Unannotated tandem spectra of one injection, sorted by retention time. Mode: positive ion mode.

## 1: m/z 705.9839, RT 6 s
dominant (>30%): 705.9785, 644.0073
intermediate (10-30%): 602.0282
minor (<10%): 685.9877, 645.0203

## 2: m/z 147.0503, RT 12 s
dominant (>30%): 86.9928, 84.9603, 84.0802, 68.9819
intermediate (10-30%): 105.0051, 96.9876, 69.9839
minor (<10%): 123.0144, 117.0396, 106.9999

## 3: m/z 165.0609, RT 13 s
dominant (>30%): 84.9595
intermediate (10-30%): 117.0392, 99.0287
minor (<10%): 145.0358, 135.0511, 127.0255, 102.9689, 86.9923, 83.0340, 68.9822

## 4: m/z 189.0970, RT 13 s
dominant (>30%): 105.0031, 86.9926, 84.9597, 68.9820
intermediate (10-30%): 145.0343, 99.0284, 88.9910
minor (<10%): 117.0386, 96.9878, 87.9946

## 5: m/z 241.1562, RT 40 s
dominant (>30%): 241.1546
intermediate (10-30%): 128.1057, 109.0763
minor (<10%): 197.0959, 196.0986, 183.0085, 144.1022, 134.9423, 119.0487, 84.9602

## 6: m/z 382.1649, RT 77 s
dominant (>30%): 220.0499, 202.0389, 184.0286
intermediate (10-30%): 283.0965, 156.0321
minor (<10%): 203.0431, 185.0309, 174.0436, 138.0228, 84.9588

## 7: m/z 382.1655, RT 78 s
dominant (>30%): 220.0494, 202.0391, 184.0280
intermediate (10-30%): 283.0978, 156.0338
minor (<10%): 301.1061, 203.0421, 185.0305, 174.0440, 138.0242

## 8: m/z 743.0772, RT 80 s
dominant (>30%): 644.0095
intermediate (10-30%): 645.0190, 122.0558
minor (<10%): 643.9416

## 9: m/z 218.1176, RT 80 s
dominant (>30%): 137.0598, 122.0577
intermediate (10-30%): 174.0456, 156.0322, 146.0644, 138.0224, 128.0550
minor (<10%): 140.0711, 119.0494, 100.0768

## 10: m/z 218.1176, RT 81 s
dominant (>30%): 137.0596, 122.0579
intermediate (10-30%): 156.0331, 146.0654, 138.0223, 128.0542
minor (<10%): 192.0541, 174.0416, 172.0078, 84.9591

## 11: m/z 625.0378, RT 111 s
dominant (>30%): 622.0287
intermediate (10-30%): 623.0312, 540.0067
minor (<10%): 558.0174, 477.9901, 475.9948, 455.9895, 393.9720

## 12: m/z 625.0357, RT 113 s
dominant (>30%): 622.0289
intermediate (10-30%): 623.0319, 540.0063
minor (<10%): 558.0183, 477.9908, 475.9958, 455.9896, 393.9721

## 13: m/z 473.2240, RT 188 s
dominant (>30%): 223.0714, 195.0766
intermediate (10-30%): 294.1442, 224.0740, 116.0704
minor (<10%): 322.1404, 213.0857, 196.0793, 161.0723, 122.0597

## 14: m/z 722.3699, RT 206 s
dominant (>30%): 722.3720, 609.2871, 263.1385, 235.1442, 136.0758
intermediate (10-30%): 486.2324, 327.1685, 226.1204, 214.1194, 169.0991

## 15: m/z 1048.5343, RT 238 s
dominant (>30%): 1048.5309, 863.4365, 862.4347, 845.4244, 844.4246, 826.4094, 731.3435
intermediate (10-30%): 749.3511, 713.3303, 648.3026

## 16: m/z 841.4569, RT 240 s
dominant (>30%): 841.4517, 629.3295
intermediate (10-30%): 630.3304, 351.2029, 173.0936
minor (<10%): 839.4518, 563.3508, 450.2716, 323.2039, 155.0810

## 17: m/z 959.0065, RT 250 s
dominant (>30%): 430.2296
intermediate (10-30%): 431.2342, 313.1507, 246.1457
minor (<10%): 758.4017, 375.1996, 295.1405, 262.1194, 228.1347, 216.1004

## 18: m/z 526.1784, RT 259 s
dominant (>30%): 503.1621, 485.1506
intermediate (10-30%): 504.1671
minor (<10%): 486.1511, 423.2043, 405.1966, 387.1819, 187.1471, 120.0804, 86.0953

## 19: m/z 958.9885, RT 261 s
dominant (>30%): 430.2298
intermediate (10-30%): 431.2324, 313.1511, 216.0966
minor (<10%): 732.3247, 543.3076, 413.2050, 342.1306, 246.1475, 229.1183

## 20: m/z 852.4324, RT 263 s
dominant (>30%): 217.1181
intermediate (10-30%): 262.1190, 218.1229
minor (<10%): 446.2371, 375.1994, 330.1978, 244.1276, 234.1227, 216.0992, 86.0948

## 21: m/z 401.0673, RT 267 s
dominant (>30%): 329.0332, 311.0222, 274.0392, 255.0655
intermediate (10-30%): 293.0124, 283.0443, 256.0674
minor (<10%): 330.0391, 312.0268, 199.0757

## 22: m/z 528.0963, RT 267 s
dominant (>30%): 283.0441, 277.0470, 274.0386
intermediate (10-30%): 255.0656
minor (<10%): 329.0329, 311.0240, 295.0579, 293.0121, 278.0492, 256.0695

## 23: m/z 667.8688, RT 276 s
dominant (>30%): 229.1545
intermediate (10-30%): 230.1576, 183.1494
minor (<10%): 469.2062, 407.2663, 217.0835, 211.1432, 197.1275, 169.1335, 86.0978

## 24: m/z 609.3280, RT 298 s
dominant (>30%): 303.1701, 180.1028
intermediate (10-30%): 525.1821, 507.1734, 427.2162, 304.1721, 301.1549, 181.1044
minor (<10%): 446.2306, 445.2234

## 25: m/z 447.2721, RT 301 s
dominant (>30%): 447.2690, 429.2338, 355.2630
intermediate (10-30%): 445.2556, 411.2215, 393.2072, 356.2668, 213.1630
minor (<10%): 430.2374, 353.2489

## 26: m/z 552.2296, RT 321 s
dominant (>30%): 511.2059, 493.1927, 445.2271, 431.2460, 414.2444, 413.2366, 411.2205, 395.2257, 393.2108
intermediate (10-30%): 549.3366

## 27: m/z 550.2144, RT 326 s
dominant (>30%): 527.1984, 509.1874, 447.2402, 429.2315, 411.2207
intermediate (10-30%): 545.2072, 528.2031, 510.1947, 448.2409, 412.2227

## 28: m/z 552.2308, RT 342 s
dominant (>30%): 529.2150, 512.2073, 511.2042, 493.1946, 431.2484, 414.2399, 413.2367, 395.2266
intermediate (10-30%): 494.1981, 396.2302

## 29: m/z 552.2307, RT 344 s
dominant (>30%): 529.2141, 511.2048, 493.1926, 431.2480, 413.2378, 395.2267
intermediate (10-30%): 530.2153, 512.2057, 494.1948, 414.2399

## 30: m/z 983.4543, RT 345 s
dominant (>30%): 886.4896, 885.4865, 529.2148, 397.2715
intermediate (10-30%): 887.4916, 787.5166, 517.2189, 511.2050, 398.2741, 357.2770

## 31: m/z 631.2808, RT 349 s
dominant (>30%): 631.2801, 508.2100, 365.1392, 347.1297, 329.1183
intermediate (10-30%): 509.2172, 506.1964, 452.1844, 359.1303, 348.1337

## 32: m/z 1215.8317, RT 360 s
dominant (>30%): 824.5435, 823.5405
intermediate (10-30%): 1215.8326, 842.5561, 841.5503, 825.5467
minor (<10%): 843.5590, 806.5331, 805.5312, 431.2489

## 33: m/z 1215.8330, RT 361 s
dominant (>30%): 824.5436, 823.5401
intermediate (10-30%): 825.5466
minor (<10%): 1215.8290, 842.5551, 841.5503, 826.5480, 806.5331, 805.5311, 431.2474

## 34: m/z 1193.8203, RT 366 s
dominant (>30%): 413.2673
intermediate (10-30%): 803.5447, 414.2695
minor (<10%): 804.5470, 431.2797, 415.2748

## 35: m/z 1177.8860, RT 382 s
dominant (>30%): 358.2832, 357.2801
intermediate (10-30%): 786.5968, 785.5933, 375.2902
minor (<10%): 787.6004, 767.5825, 376.2936, 359.2863, 339.2693

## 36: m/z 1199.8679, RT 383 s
dominant (>30%): 415.2832
intermediate (10-30%): 808.5788, 807.5755, 433.2937, 416.2867
minor (<10%): 809.5819, 434.2968, 417.2899

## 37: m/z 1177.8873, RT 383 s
dominant (>30%): 375.2901, 358.2831, 357.2799
intermediate (10-30%): 786.5966, 785.5931, 339.2692
minor (<10%): 787.6002, 767.5827, 376.2936, 359.2860

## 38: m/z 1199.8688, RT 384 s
dominant (>30%): 415.2832
intermediate (10-30%): 807.5753, 433.2937, 416.2866
minor (<10%): 809.5820, 808.5786, 434.2971, 417.2893, 413.2671

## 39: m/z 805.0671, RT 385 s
dominant (>30%): 415.2826
intermediate (10-30%): 433.2931, 416.2864, 413.2667, 357.2798
minor (<10%): 608.9212, 608.4197, 434.2965, 414.2707, 358.2837

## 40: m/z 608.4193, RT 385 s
dominant (>30%): 449.2584, 431.2481, 357.2793
intermediate (10-30%): 467.2693, 447.2432, 429.2320, 358.2832
minor (<10%): 450.2605, 432.2511, 413.2379

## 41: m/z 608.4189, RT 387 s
dominant (>30%): 449.2601, 431.2451, 357.2801
intermediate (10-30%): 467.2688, 447.2433, 432.2510, 429.2320, 358.2815, 261.1828, 221.1541

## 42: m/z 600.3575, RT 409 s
dominant (>30%): 595.3512, 578.3450, 577.3420
intermediate (10-30%): 596.3579, 560.3340, 559.3326
minor (<10%): 597.3543, 579.3491, 561.3482

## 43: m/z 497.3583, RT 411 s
dominant (>30%): 184.0740
intermediate (10-30%): 497.3591, 104.1067
minor (<10%): 478.3271, 313.2763, 185.0782, 166.0658, 124.9999, 86.0947

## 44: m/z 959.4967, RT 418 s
dominant (>30%): 959.4995

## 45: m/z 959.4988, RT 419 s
dominant (>30%): 959.4973
minor (<10%): 466.9482

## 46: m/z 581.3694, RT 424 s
dominant (>30%): 581.3668
minor (<10%): 547.2676

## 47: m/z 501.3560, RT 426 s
dominant (>30%): 501.3532
minor (<10%): 420.2049

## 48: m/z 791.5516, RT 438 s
dominant (>30%): 791.5544, 451.2735, 433.2635, 415.2533
intermediate (10-30%): 452.2791, 434.2702, 416.2566
minor (<10%): 453.2818, 435.2720, 397.2460

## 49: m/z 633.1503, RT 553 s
dominant (>30%): 633.1486
minor (<10%): 373.1000, 357.0681, 356.0687, 355.0722, 285.0134, 266.9967, 225.0640, 223.0627, 73.0469

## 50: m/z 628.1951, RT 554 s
dominant (>30%): 356.0702, 355.0704, 299.0617, 285.0106, 223.0644
intermediate (10-30%): 371.1039, 359.0288, 341.0178, 225.0437, 224.0622

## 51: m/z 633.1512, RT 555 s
dominant (>30%): 633.1497
minor (<10%): 357.0653, 356.0696, 355.0706, 299.0592, 286.0099, 285.0102, 268.9960, 227.0374, 226.0449

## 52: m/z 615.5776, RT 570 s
dominant (>30%): 615.5794
minor (<10%): 284.8154

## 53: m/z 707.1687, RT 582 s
dominant (>30%): 707.1668
minor (<10%): 373.0926, 361.0261, 360.0229, 358.0685, 357.0671, 356.0730, 355.0686, 266.9989, 223.0650

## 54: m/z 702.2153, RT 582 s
dominant (>30%): 371.1027, 355.0707, 299.0634, 285.0120, 223.0640
intermediate (10-30%): 359.0289, 357.0703, 356.0706, 341.0140, 281.0504

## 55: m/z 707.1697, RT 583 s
dominant (>30%): 707.1674
minor (<10%): 431.0875, 360.0225, 357.0671, 356.0735, 355.0710, 297.0786, 268.9974, 223.0640, 73.0466

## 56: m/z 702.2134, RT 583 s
dominant (>30%): 429.0882, 359.0278, 355.0707, 299.0616, 223.0647
intermediate (10-30%): 371.0997, 357.0680, 356.0747, 281.0508, 225.0461

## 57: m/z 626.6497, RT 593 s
dominant (>30%): 624.0364, 623.0322
intermediate (10-30%): 625.0341, 542.0109, 541.0121, 190.9031
minor (<10%): 622.0311, 477.0002, 456.9992, 416.9687

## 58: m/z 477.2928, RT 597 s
dominant (>30%): 309.1052, 253.0425
intermediate (10-30%): 366.1719, 365.1681, 327.1141, 310.1124, 254.0474
minor (<10%): 461.2662, 251.0484, 147.1179

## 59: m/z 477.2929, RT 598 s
dominant (>30%): 365.1661, 309.1063, 253.0421
intermediate (10-30%): 310.1064, 307.1098, 254.0435, 147.1171
minor (<10%): 461.2664, 271.0516, 137.0087

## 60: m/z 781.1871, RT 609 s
dominant (>30%): 781.1866
intermediate (10-30%): 357.0680, 356.0708, 355.0670, 223.0648
minor (<10%): 373.0979, 371.0981, 301.0607, 299.0626, 285.0116

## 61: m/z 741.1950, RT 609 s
dominant (>30%): 415.0388, 359.0283, 300.0639, 299.0619, 281.0518, 239.0955, 225.0439, 221.0841, 167.0545, 149.0444

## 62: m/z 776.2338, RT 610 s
dominant (>30%): 356.0704, 355.0709, 299.0613
intermediate (10-30%): 429.0869, 371.1016, 359.0297, 357.0697, 341.0172, 285.0113, 223.0647

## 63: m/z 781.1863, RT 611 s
dominant (>30%): 781.1895
intermediate (10-30%): 357.0675, 356.0710, 355.0685, 299.0655
minor (<10%): 373.0979, 361.0215, 359.0289, 358.0709, 223.0629

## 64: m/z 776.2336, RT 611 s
dominant (>30%): 371.1030, 356.0710, 355.0692, 299.0623
intermediate (10-30%): 429.0912, 359.0295, 357.0666, 281.0528, 225.0525, 223.0663

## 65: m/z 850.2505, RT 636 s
dominant (>30%): 371.1001, 356.0710, 355.0707
intermediate (10-30%): 429.0919, 359.0275, 357.0670, 341.0158, 299.0616, 281.0519, 223.0642

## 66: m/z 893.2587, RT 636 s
dominant (>30%): 429.0883, 356.0696, 355.0700, 299.0621
intermediate (10-30%): 371.0991, 359.0277, 357.0678, 281.0514, 239.0930, 223.0635

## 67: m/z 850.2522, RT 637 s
dominant (>30%): 371.0999, 355.0701, 299.0646
intermediate (10-30%): 429.0916, 359.0303, 357.0682, 356.0711, 285.0110, 281.0520, 223.0652

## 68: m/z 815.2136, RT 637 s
dominant (>30%): 355.0699, 299.0626, 239.0962, 221.0845
intermediate (10-30%): 400.9834, 359.0296, 357.0685, 356.0737, 281.0500, 225.0449

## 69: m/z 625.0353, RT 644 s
dominant (>30%): 622.0286
intermediate (10-30%): 623.0313, 540.0057
minor (<10%): 558.0159, 477.9899, 475.9945, 455.9872, 393.9709

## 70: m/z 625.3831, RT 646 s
dominant (>30%): 622.0289
intermediate (10-30%): 623.0317, 540.0065
minor (<10%): 558.0162, 541.0092, 477.9911, 475.9942, 455.9875, 413.9785, 393.9701

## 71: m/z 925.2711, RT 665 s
dominant (>30%): 922.0085, 371.1011, 359.0279, 356.0714, 355.0701, 299.0609
intermediate (10-30%): 429.0896, 372.1017, 357.0684, 223.0619

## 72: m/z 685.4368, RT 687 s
dominant (>30%): 685.4362

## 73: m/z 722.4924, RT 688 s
dominant (>30%): 686.4406, 685.4347, 495.2674
intermediate (10-30%): 663.4541, 607.3918, 551.3301, 496.2685
minor (<10%): 664.4590, 608.3935, 552.3320

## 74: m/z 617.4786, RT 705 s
dominant (>30%): 560.5200, 559.5176, 540.0049
intermediate (10-30%): 615.5760, 558.0189, 477.9898, 475.9923
minor (<10%): 455.9861, 413.9803, 393.9696

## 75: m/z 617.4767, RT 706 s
dominant (>30%): 560.5193, 559.5162, 540.0055
intermediate (10-30%): 615.5831, 558.0195, 477.9893, 455.9881
minor (<10%): 561.5254, 413.9822, 331.9519

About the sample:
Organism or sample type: Acinonyx jubatus
Instrument: maXis
Sample: health: unhealthy; method: C18 positive ESI maXis; material: feces; time: Day 7
Project: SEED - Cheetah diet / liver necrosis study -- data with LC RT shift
